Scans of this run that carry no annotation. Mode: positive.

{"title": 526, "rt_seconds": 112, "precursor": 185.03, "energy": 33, "ions": [[133.92, 100], [167.07, 10]]}

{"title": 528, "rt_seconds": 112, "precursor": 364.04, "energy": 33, "ions": [[167.09, 100], [275.16, 6], [293.09, 16], [310.36, 7], [311.00, 82], [328.72, 64], [345.97, 19]]}

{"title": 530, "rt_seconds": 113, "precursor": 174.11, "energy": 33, "ions": [[126.12, 9], [127.08, 48], [128.03, 100], [157.13, 4]]}

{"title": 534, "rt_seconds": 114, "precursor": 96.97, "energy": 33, "ions": [[96.03, 43], [96.92, 100]]}

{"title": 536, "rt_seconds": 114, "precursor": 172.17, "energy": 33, "ions": [[124.05, 8], [125.00, 52], [125.94, 100], [127.03, 73], [154.98, 6]]}

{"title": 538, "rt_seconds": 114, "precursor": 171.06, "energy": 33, "ions": [[124.01, 24], [124.95, 100], [125.95, 50], [154.05, 5]]}

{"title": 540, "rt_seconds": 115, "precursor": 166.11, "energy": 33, "ions": [[119.91, 100], [149.00, 5]]}

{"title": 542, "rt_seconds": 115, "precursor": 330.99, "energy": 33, "ions": [[120.09, 10], [166.09, 100]]}

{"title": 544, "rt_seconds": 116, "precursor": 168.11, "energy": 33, "ions": [[120.00, 18], [121.00, 100], [149.96, 6]]}

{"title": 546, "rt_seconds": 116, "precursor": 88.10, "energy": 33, "ions": [[87.05, 14], [87.96, 100]]}

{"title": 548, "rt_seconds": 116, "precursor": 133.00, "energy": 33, "ions": [[72.84, 51], [85.97, 34], [86.90, 18], [88.72, 9], [101.01, 100], [103.90, 4], [104.97, 6], [113.90, 12], [114.95, 7], [133.00, 29]]}

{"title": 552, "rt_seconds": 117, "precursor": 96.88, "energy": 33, "ions": [[68.92, 1], [96.94, 100]]}

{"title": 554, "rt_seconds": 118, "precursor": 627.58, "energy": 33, "ions": [[188.16, 9], [193.22, 6], [201.12, 5], [211.07, 7], [219.17, 100], [220.26, 10], [267.20, 4], [285.11, 7], [447.62, 5], [465.60, 7], [544.47, 87], [545.42, 25], [570.47, 100], [571.50, 31], [584.54, 20], [585.57, 4], [596.45, 6], [597.52, 6], [609.68, 9]]}

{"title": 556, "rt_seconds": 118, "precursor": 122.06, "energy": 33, "ions": [[104.94, 100], [121.90, 23]]}

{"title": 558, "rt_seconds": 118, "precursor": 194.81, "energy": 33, "ions": [[105.01, 4], [121.95, 100], [161.92, 17], [163.10, 20], [176.01, 7], [177.03, 16]]}

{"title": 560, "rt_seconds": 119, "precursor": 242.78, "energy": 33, "ions": [[104.96, 5], [121.89, 100], [196.20, 5], [225.05, 6]]}

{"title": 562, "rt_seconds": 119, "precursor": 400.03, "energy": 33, "ions": [[121.91, 100], [279.06, 32]]}

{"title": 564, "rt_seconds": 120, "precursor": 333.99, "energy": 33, "ions": [[137.04, 5], [155.02, 100], [316.73, 10]]}

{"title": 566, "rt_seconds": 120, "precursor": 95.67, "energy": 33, "ions": [[94.90, 100], [95.85, 67]]}

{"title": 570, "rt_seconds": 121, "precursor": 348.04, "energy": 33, "ions": [[168.94, 100], [180.05, 10], [313.22, 8], [330.94, 30]]}

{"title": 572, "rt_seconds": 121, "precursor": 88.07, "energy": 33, "ions": [[86.85, 11], [87.91, 100]]}

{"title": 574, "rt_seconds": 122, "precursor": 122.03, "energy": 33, "ions": [[104.85, 100], [122.05, 22]]}

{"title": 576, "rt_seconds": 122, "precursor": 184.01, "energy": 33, "ions": [[123.97, 19], [166.85, 100]]}

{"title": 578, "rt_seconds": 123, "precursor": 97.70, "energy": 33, "ions": [[54.88, 2], [69.01, 3], [78.98, 1], [97.94, 100]]}

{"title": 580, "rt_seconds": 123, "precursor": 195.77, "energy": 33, "ions": [[163.19, 22], [163.91, 100], [177.01, 8], [177.94, 7], [179.06, 5], [181.81, 5]]}

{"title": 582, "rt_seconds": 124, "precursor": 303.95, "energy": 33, "ions": [[199.06, 16], [286.83, 100]]}

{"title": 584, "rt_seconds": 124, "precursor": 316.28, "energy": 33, "ions": [[176.10, 13], [216.01, 100], [217.10, 10], [260.27, 5]]}

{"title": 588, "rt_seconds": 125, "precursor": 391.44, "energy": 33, "ions": [[148.99, 16], [162.11, 18], [163.14, 5], [188.14, 9], [219.21, 100], [220.26, 11], [278.93, 5]]}

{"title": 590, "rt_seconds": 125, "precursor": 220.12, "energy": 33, "ions": [[89.81, 33], [184.04, 24], [202.02, 100]]}

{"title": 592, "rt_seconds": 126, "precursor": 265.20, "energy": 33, "ions": [[89.01, 5], [114.02, 14], [114.98, 9], [151.98, 9], [176.94, 67], [206.03, 22], [248.18, 100], [249.30, 7]]}

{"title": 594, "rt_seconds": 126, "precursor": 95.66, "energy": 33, "ions": [[94.91, 100], [95.98, 90]]}

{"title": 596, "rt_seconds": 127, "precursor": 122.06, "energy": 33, "ions": [[104.95, 100], [121.91, 32]]}

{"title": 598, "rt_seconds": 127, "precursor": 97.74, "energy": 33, "ions": [[54.90, 2], [68.87, 2], [97.86, 100]]}

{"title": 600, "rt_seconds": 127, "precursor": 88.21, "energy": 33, "ions": [[86.87, 7], [87.86, 100]]}

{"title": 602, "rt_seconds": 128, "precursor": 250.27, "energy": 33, "ions": [[83.90, 100]]}

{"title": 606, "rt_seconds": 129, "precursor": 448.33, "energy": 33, "ions": [[259.19, 100], [260.30, 16], [277.07, 11], [284.27, 38], [285.29, 6], [301.17, 75], [302.17, 30], [319.22, 36], [320.29, 6], [388.23, 9], [402.45, 5], [406.30, 51], [407.27, 11], [413.19, 7], [430.36, 65], [431.31, 26]]}

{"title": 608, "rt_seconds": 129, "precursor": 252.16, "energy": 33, "ions": [[234.90, 100]]}

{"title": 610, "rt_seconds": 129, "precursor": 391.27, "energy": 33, "ions": [[148.91, 16], [162.08, 16], [188.16, 9], [219.18, 100], [220.29, 12], [334.28, 5]]}

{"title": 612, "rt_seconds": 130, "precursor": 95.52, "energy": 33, "ions": [[66.97, 1], [67.91, 1], [95.89, 100]]}

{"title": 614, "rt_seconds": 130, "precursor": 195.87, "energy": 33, "ions": [[163.07, 16], [163.93, 100], [177.10, 5], [178.02, 5], [181.57, 5]]}

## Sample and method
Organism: Nicotiana tabacum
Sample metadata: method: LC-MS positive ion mode, Thermo LTQ; strain: White Burley; material: leaf
Project: M-CMV infected Nicotiana tabacum
